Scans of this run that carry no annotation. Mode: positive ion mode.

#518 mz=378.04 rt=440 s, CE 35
peak 309.98 1.00

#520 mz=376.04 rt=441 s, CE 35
peak 307.96 1.00

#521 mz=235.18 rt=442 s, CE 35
peak 86.10 1.00

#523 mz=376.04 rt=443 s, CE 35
peak 307.95 1.00

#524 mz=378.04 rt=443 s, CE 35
peak 309.98 1.00

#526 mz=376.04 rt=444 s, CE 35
peak 307.93 1.00

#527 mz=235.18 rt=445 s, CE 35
peak 86.07 1.00

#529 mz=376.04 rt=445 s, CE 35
peak 307.94 1.00

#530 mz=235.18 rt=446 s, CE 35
peak 86.11 1.00

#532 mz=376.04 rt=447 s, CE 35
peak 307.99 1.00

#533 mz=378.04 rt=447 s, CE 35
peak 309.99 1.00

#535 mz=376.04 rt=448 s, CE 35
peak 307.98 1.00

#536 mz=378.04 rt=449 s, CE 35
peak 309.97 1.00

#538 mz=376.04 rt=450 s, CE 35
peak 307.97 1.00

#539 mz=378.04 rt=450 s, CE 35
peak 309.96 1.00

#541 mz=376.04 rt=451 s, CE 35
peak 307.98 1.00

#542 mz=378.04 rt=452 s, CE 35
peak 310.00 1.00

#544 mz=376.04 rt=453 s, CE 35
peak 307.98 1.00

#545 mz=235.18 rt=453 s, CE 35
peak 86.12 1.00

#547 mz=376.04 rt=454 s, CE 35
peak 307.97 1.00

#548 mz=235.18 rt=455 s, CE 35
peak 86.12 1.00

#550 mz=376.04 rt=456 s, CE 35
peak 307.96 1.00

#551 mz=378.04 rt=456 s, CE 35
peak 309.97 1.00

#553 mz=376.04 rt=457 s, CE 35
peak 307.99 1.00

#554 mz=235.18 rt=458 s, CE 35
peak 86.08 1.00

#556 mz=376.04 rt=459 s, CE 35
peak 307.95 1.00

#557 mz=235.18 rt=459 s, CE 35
peak 86.09 1.00

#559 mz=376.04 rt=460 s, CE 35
peak 307.95 1.00

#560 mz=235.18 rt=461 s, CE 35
peak 86.09 1.00

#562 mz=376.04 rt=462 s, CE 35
peak 307.94 1.00

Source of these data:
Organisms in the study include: Glycyrrhiza glabra, Glycyrrhiza pallidiflora, Glycyrrhiza uralensis
Acquired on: LTQ-FT (Thermo Fisher Scientific)
Sample: tissue: leaf; organism: Glycyrrhiza glabra; isolate: KDRI2022_SE34_GG0001
Project: Comparison of leaf metabolits among Glycyrrhiza species
